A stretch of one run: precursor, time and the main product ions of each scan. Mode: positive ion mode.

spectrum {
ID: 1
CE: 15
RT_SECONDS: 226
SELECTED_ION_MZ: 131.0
#Mass, int
75.0, 100
77.4, 33
79.0, 79
79.0, 42
110.5, 33
113.0, 57
}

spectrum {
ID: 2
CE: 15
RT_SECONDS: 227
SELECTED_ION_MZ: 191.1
#Mass, int
53.9, 57
63.0, 67
76.6, 63
77.2, 55
79.0, 60
83.7, 65
88.0, 75
88.2, 100
118.0, 56
160.6, 91
}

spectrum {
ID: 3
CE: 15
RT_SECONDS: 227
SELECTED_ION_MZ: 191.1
#Mass, int
63.0, 21
103.0, 100
111.0, 36
113.0, 67
133.1, 24
135.0, 19
159.5, 47
165.1, 21
165.8, 23
174.0, 34
}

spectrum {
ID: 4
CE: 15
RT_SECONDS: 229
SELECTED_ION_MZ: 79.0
#Mass, int
52.9, 93
55.0, 74
58.4, 55
60.2, 67
61.6, 58
63.2, 72
70.2, 61
73.6, 62
73.8, 62
74.5, 100
}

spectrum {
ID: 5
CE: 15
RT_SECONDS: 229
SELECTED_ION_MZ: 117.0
#Mass, int
66.2, 7
76.0, 10
78.9, 7
88.9, 100
114.3, 8
}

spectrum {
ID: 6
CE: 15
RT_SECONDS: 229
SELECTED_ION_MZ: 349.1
#Mass, int
79.0, 32
122.9, 38
138.9, 62
156.9, 31
159.0, 27
163.0, 45
191.0, 24
201.0, 25
219.0, 83
261.0, 100
}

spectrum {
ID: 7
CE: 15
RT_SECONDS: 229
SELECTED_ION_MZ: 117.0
#Mass, int
75.1, 28
79.2, 100
79.6, 9
93.5, 9
103.2, 8
117.0, 9
}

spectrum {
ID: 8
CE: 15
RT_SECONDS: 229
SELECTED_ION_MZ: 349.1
#Mass, int
81.1, 24
122.9, 48
156.9, 29
163.0, 27
165.0, 34
165.0, 23
201.0, 23
219.0, 47
261.0, 100
262.0, 32
}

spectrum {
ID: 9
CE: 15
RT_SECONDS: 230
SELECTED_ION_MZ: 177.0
#Mass, int
75.6, 75
79.0, 89
103.0, 88
108.4, 51
111.5, 49
117.0, 100
135.0, 77
135.6, 68
143.6, 68
159.0, 77
}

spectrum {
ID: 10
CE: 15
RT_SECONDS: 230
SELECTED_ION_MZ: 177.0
#Mass, int
62.6, 55
87.0, 39
103.0, 57
106.0, 26
113.0, 29
116.2, 36
117.0, 55
129.0, 28
133.1, 29
159.0, 100
}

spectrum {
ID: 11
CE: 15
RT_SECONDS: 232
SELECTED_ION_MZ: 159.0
#Mass, int
50.6, 52
56.1, 65
56.9, 52
89.5, 57
100.6, 58
101.0, 46
105.9, 97
117.0, 100
159.0, 44
159.0, 46
}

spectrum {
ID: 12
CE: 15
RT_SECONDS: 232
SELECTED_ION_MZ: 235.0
#Mass, int
79.0, 40
123.9, 25
138.9, 48
138.9, 100
139.9, 24
156.9, 68
217.0, 31
218.0, 19
223.1, 32
235.0, 59
}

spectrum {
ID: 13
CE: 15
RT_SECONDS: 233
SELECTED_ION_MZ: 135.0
#Mass, int
53.7, 5
62.2, 100
62.5, 98
62.6, 10
77.1, 5
79.0, 18
83.6, 4
107.7, 5
}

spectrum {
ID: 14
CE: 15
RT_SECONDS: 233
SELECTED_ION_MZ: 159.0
#Mass, int
79.0, 18
82.3, 21
85.0, 24
87.8, 21
107.0, 21
109.7, 18
115.0, 19
117.0, 100
141.0, 43
159.0, 55
}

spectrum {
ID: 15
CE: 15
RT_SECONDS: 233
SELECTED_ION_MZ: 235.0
#Mass, int
112.1, 46
121.9, 48
138.9, 100
139.9, 80
140.9, 35
141.0, 34
156.9, 48
161.0, 38
230.9, 40
235.0, 58
}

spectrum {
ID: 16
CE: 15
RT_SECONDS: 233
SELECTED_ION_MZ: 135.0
#Mass, int
104.7, 100
105.0, 72
135.0, 98
}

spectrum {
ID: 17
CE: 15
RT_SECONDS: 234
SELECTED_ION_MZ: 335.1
#Mass, int
122.9, 33
138.9, 100
141.0, 15
156.9, 26
164.0, 15
165.0, 25
191.0, 24
195.0, 16
219.0, 56
261.0, 54
}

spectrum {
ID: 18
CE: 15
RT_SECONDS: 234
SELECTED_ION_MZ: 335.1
#Mass, int
122.9, 30
138.9, 100
139.9, 18
156.9, 22
163.0, 19
165.0, 24
191.0, 24
201.0, 19
219.0, 56
261.0, 53
}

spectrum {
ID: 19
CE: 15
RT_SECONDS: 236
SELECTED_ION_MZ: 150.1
#Mass, int
77.0, 29
106.1, 100
111.1, 42
}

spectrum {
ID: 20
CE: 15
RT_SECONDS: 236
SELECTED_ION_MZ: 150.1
#Mass, int
113.0, 100
}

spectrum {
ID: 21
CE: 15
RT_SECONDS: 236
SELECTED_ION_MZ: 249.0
#Mass, int
53.7, 50
74.7, 52
82.8, 66
141.6, 54
149.7, 57
158.8, 100
161.4, 93
163.9, 60
208.2, 58
215.4, 56
}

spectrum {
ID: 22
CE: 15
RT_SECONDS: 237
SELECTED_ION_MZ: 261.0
#Mass, int
88.9, 76
122.9, 63
138.9, 100
139.9, 37
156.9, 29
163.0, 28
164.9, 44
179.0, 30
181.0, 40
258.1, 30
}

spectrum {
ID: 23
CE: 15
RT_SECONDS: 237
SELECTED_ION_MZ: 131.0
#Mass, int
79.0, 54
83.7, 22
106.0, 100
106.1, 29
115.0, 21
119.0, 51
}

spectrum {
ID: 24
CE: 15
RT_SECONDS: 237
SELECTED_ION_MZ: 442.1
#Mass, int
127.0, 64
135.0, 100
159.0, 99
229.6, 49
246.9, 50
273.3, 42
296.2, 45
306.1, 46
317.2, 59
418.2, 42
}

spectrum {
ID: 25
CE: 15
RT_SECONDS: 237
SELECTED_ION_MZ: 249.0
#Mass, int
122.1, 36
129.0, 50
132.3, 100
135.6, 52
150.8, 29
153.1, 80
164.1, 38
165.1, 34
216.2, 38
245.0, 77
}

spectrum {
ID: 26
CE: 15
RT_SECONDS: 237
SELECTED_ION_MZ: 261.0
#Mass, int
104.9, 69
119.7, 86
122.9, 62
135.0, 51
138.9, 51
163.0, 100
180.0, 54
189.0, 69
201.0, 61
219.0, 56
}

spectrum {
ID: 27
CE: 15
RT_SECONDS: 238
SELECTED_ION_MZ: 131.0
#Mass, int
82.2, 100
}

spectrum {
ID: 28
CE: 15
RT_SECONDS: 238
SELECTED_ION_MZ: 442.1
#Mass, int
76.1, 18
119.0, 48
127.1, 17
135.0, 23
159.0, 100
160.0, 14
254.2, 19
298.1, 17
425.1, 15
442.2, 13
}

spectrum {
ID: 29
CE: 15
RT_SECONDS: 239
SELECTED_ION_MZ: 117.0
#Mass, int
52.2, 56
52.4, 50
56.9, 100
74.1, 69
74.8, 78
80.9, 54
87.5, 67
89.2, 60
90.7, 53
99.1, 52
}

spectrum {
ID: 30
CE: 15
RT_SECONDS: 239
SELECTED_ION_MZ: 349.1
#Mass, int
79.0, 35
120.9, 38
122.9, 100
138.9, 63
141.0, 39
183.0, 28
219.0, 77
233.0, 39
261.0, 73
261.0, 46
}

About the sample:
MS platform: Waters SYNAPT G2-S
